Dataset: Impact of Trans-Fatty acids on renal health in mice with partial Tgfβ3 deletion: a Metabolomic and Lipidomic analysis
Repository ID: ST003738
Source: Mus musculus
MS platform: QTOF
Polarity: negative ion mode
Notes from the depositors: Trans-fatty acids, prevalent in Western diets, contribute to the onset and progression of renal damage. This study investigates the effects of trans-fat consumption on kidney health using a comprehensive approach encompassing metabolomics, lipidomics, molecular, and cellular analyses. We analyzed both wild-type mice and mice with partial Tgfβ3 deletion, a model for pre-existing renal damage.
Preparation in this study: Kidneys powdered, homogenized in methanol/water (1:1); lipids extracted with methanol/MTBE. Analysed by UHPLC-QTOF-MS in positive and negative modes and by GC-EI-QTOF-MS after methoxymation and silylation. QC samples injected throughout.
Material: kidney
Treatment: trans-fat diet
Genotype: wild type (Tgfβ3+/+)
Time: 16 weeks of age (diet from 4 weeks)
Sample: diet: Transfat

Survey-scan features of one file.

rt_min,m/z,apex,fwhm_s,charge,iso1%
0.78,200.879,2.2e4,6,-,-
0.78,129.865,1.6e4,7,-,-
0.78,309.885,1.6e4,6,-,-
0.78,123.876,1.1e4,6,-,-
0.78,311.882,9.8e3,6,-,-
0.78,185.873,8.9e3,6,1,22
0.78,202.876,7.5e3,6,-,-
0.78,141.866,6.4e3,6,-,-
0.78,275.906,6.2e3,6,-,-
0.78,288.874,5.9e3,6,-,-
0.78,217.051,5.6e3,6,-,-
0.78,347.858,5.6e3,5,-,-
0.78,241.011,5.5e3,10,-,-
0.78,345.861,5.4e3,5,-,-
0.78,290.872,5.4e3,6,-,-
0.78,617.173,5.1e3,8,1,24
0.78,143.863,5.0e3,6,-,-
0.78,549.174,4.4e3,7,-,-
0.80,273.037,1.5e5,10,1,8
0.80,187.040,2.6e4,6,-,-
0.80,442.124,2.2e4,6,1,15
0.80,168.041,2.2e4,10,1,6
0.80,346.126,2.0e4,6,1,13
0.80,157.843,6.6e3,7,-,-
0.80,650.138,6.2e3,5,1,45
0.80,530.140,5.6e3,7,1,21
0.80,344.110,4.8e3,6,-,-
0.80,303.920,4.6e3,7,-,-
0.82,955.972,2.0e4,12,1,20
0.82,115.019,1.1e4,6,-,-
0.82,186.042,7.2e3,5,-,-
0.82,660.168,6.0e3,6,1,39
0.83,412.168,1.4e4,5,1,20
0.83,277.122,9.1e3,8,1,13
0.83,182.058,6.2e3,8,-,-
0.83,121.029,5.6e3,11,-,-
0.83,680.957,4.8e3,163,-,-
0.83,630.961,4.3e3,229,1,20
0.85,302.101,5.9e4,12,-,-
0.85,89.024,2.5e4,10,-,-
0.85,376.191,1.2e4,5,1,22
0.87,514.284,9.6e3,9,1,32
0.87,744.953,5.9e3,77,1,21
0.88,213.055,8.1e3,9,-,-
0.88,171.006,7.3e3,20,-,-
0.88,409.108,6.4e3,15,1,33
0.88,211.001,5.3e3,14,-,-
0.88,93.034,4.5e3,13,-,-
0.88,317.082,4.3e3,14,1,27
0.90,300.049,1.2e4,16,1,13
0.90,303.104,6.2e3,12,1,20
0.92,126.996,4.3e4,6,1,8
0.92,368.088,1.8e4,10,1,13
0.92,354.073,1.5e4,10,1,10
0.92,243.027,1.1e4,20,-,-
0.92,251.096,6.2e3,6,-,-
0.97,151.897,5.1e3,71,-,-
0.98,96.968,3.9e4,25,-,-
1.07,96.960,3.1e4,14,-,-
1.08,347.093,4.5e3,16,1,26
1.10,269.123,7.7e3,6,1,16
1.17,289.087,8.1e3,15,1,21
1.20,283.138,5.0e3,7,1,21
1.32,530.967,4.7e3,54,-,-
1.35,982.990,8.3e3,504,-,-
1.38,417.229,6.1e3,7,1,34
1.42,265.149,2.2e5,6,1,13
1.42,96.962,3.9e4,96,-,-
1.52,297.153,3.1e4,7,1,19
1.60,309.175,9.4e4,6,1,16
1.65,666.060,1.4e4,15,1,47
1.65,295.228,6.3e3,7,1,18
1.68,353.201,5.8e4,6,1,18
1.72,277.185,7.7e3,7,1,16
1.73,397.227,2.7e4,6,1,22
1.75,441.253,1.3e4,6,1,22
1.77,311.169,1.2e5,7,1,17
1.77,183.012,4.2e3,9,1,21
1.78,485.279,6.4e3,6,1,32
1.82,325.185,1.4e5,15,1,18
1.82,297.244,1.1e4,10,1,22
1.95,293.180,8.0e4,6,1,14
2.00,421.227,5.6e3,7,1,28
2.02,291.200,5.4e3,8,1,19
2.03,555.273,5.3e3,8,1,36
2.07,507.273,8.5e3,16,1,26
2.07,531.273,5.8e3,7,1,31
2.10,327.185,7.5e3,8,-,-
2.12,325.185,1.5e5,8,-,-
2.18,500.279,7.9e4,7,1,29
2.18,303.233,1.0e4,7,1,24
2.20,538.315,4.8e3,15,1,30
2.23,337.206,2.7e4,6,1,20
2.23,544.268,8.3e3,22,-,-
2.27,362.237,5.0e3,7,1,19
2.30,524.279,7.1e4,7,1,28
2.35,500.280,1.5e5,7,1,24
2.35,476.279,1.9e4,9,1,25
2.35,568.266,6.5e3,7,1,32
2.35,255.011,5.3e3,283,-,-
2.37,612.331,1.8e4,10,1,34
2.38,381.232,1.6e4,7,1,19
2.40,136.984,9.8e3,410,-,-
2.40,452.279,6.8e3,7,1,27
2.42,588.331,2.8e4,10,1,32
2.42,528.310,4.5e3,10,1,30
2.43,564.332,4.7e4,12,1,28
2.43,504.310,7.6e3,13,1,30
2.45,425.258,8.1e3,7,1,24
2.48,483.273,1.6e4,8,1,24
2.53,339.201,7.2e4,7,1,22
2.55,590.346,5.2e3,10,1,34
2.57,509.289,8.4e3,10,1,28
2.62,452.279,5.5e4,7,1,21
2.62,526.294,6.0e3,7,1,32
2.63,736.138,6.7e3,17,-,-
2.65,255.233,4.8e3,16,1,19
2.67,614.346,4.3e3,9,-,-
2.72,540.332,1.5e5,11,1,25
2.72,480.310,2.4e4,11,1,27
2.72,180.974,1.0e4,543,-,-
2.72,329.030,6.5e3,477,-,-
2.72,608.319,5.6e3,14,1,33
2.72,180.988,4.9e3,91,-,-
2.72,592.301,4.7e3,12,1,31
2.78,496.268,9.2e3,20,1,28
2.80,321.211,7.9e3,9,1,21
2.83,526.294,1.2e4,8,1,31
2.88,180.988,4.6e3,392,-,-
2.95,478.295,8.7e4,14,1,24
2.95,281.249,5.1e3,16,1,25
2.95,546.282,4.2e3,15,1,30
3.03,685.402,1.3e4,8,1,37
3.10,566.347,4.1e4,20,-,-
3.12,506.325,6.2e3,20,1,29
3.13,423.252,5.8e3,14,1,31
3.17,567.350,1.2e4,21,-,-
3.18,523.287,6.0e3,25,-,-
3.20,436.284,1.8e4,9,1,24
3.23,522.284,2.1e4,22,-,-
3.30,485.283,2.0e4,8,1,28
3.33,432.279,7.0e3,10,1,28
3.38,599.321,3.2e4,10,1,29
3.45,474.193,4.7e3,9,1,26
3.48,480.310,1.6e4,9,1,29
3.50,526.352,9.8e3,18,1,30
3.57,462.300,2.6e4,19,1,28
3.65,500.208,1.1e4,8,1,33
3.80,327.233,3.5e4,9,1,26
3.80,610.372,5.3e3,9,1,31
3.82,480.311,1.3e5,9,1,22
3.82,548.297,5.3e3,10,1,36
3.83,283.264,6.7e3,11,1,18
3.87,490.178,4.5e3,9,1,43
3.88,303.233,8.1e4,8,1,21
3.88,480.182,6.2e3,8,1,32
3.88,449.164,5.6e3,8,1,28
3.88,465.208,4.9e3,9,1,29
3.88,371.221,4.8e3,8,1,21
3.90,279.233,8.3e3,8,1,19
3.90,439.209,6.8e3,8,1,26
3.90,494.161,4.9e3,9,1,33
3.90,415.209,4.4e3,9,1,26
3.92,552.367,4.9e3,21,-,-
3.98,568.363,8.9e4,15,1,28
4.00,508.341,1.2e4,16,1,32
4.03,524.300,5.7e4,26,1,26
4.07,437.267,6.4e3,27,1,24
4.32,419.257,7.6e3,13,1,29
4.40,391.209,9.6e3,9,1,19
4.40,417.208,6.7e3,9,1,28
4.40,432.182,6.2e3,10,1,28
4.40,401.163,5.0e3,11,1,27
4.42,255.233,7.1e3,10,1,18
4.42,446.161,5.3e3,10,1,27
4.42,389.213,4.8e3,9,1,19
4.60,451.283,5.6e3,19,1,25
4.65,464.315,1.5e4,10,1,25
4.67,329.249,1.3e4,8,1,28
4.92,281.249,1.1e4,10,1,19
4.92,417.224,6.4e3,10,1,23
4.92,458.198,4.7e3,16,1,27
4.92,427.179,4.5e3,11,-,-
4.92,472.177,4.5e3,11,1,28
4.98,502.224,6.7e3,10,1,29
5.53,465.306,2.1e5,11,1,26
5.53,533.292,8.5e3,12,1,32
5.82,264.966,4.4e3,465,-,-
6.27,460.213,5.3e3,13,1,31
6.27,445.239,4.8e3,11,1,30
6.27,474.193,4.5e3,11,1,26
6.29,283.264,7.9e3,10,1,20
6.29,419.240,5.9e3,10,1,22
7.44,355.029,1.1e4,295,-,-
7.77,130.966,8.1e3,568,-,-
8.25,281.010,8.3e3,326,-,-
8.69,383.983,2.3e4,459,-,-
8.74,384.984,6.4e3,327,-,-
8.75,294.994,4.3e3,458,-,-
8.77,532.022,4.4e3,455,-,-
